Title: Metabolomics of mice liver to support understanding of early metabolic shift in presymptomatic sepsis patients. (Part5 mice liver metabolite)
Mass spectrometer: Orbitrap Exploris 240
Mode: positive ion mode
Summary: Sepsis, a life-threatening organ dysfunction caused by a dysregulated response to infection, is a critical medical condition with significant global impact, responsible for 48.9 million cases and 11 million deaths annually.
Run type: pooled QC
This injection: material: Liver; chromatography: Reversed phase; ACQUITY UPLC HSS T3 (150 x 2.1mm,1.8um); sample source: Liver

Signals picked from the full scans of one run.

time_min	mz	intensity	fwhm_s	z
13.32	540.447	2.6e5	10	1
13.35	496.421	3.0e5	11	-
13.40	346.274	3.3e5	7	1
13.41	452.395	2.2e5	12	-
13.52	568.442	1.3e5	9	-
13.54	427.391	1.7e5	8	-
13.58	303.289	1.3e5	13	-
13.58	524.415	1.3e5	15	-
13.69	485.811	6.8e5	6	-
13.69	294.920	3.5e5	6	-
13.69	503.822	3.3e5	6	-
13.69	507.793	2.2e5	6	-
13.69	521.773	2.2e5	3	-
13.69	483.816	1.3e5	16	-
13.78	628.499	1.8e5	7	1
13.78	281.246	1.2e5	16	-
13.79	366.373	2.5e5	31	-
13.80	340.394	1.3e5	15	-
13.85	584.473	2.0e5	8	1
13.91	540.447	2.8e5	7	1
13.98	496.421	3.0e5	8	1
14.02	452.395	2.7e5	7	1
14.05	303.289	2.8e5	7	-
14.08	391.342	1.2e5	6	-
14.09	408.368	2.4e5	7	-
14.10	670.233	2.5e5	45	-
14.11	347.316	1.4e5	8	-
14.12	364.342	1.6e5	7	-
14.14	297.279	1.9e5	9	-
14.16	654.259	5.7e5	48	-
14.23	548.452	2.0e5	24	-
14.31	632.277	2.4e5	47	-
14.33	655.262	1.8e5	40	-
14.40	649.303	3.1e5	48	-
14.41	641.303	1.2e5	50	-
14.45	503.822	3.6e5	3	-
14.45	471.795	2.0e5	4	-
14.49	356.279	1.8e5	7	-
14.63	313.330	6.2e5	16	1
14.64	334.308	1.2e5	13	-
14.69	507.793	2.6e5	3	-
14.82	412.378	2.7e5	8	1
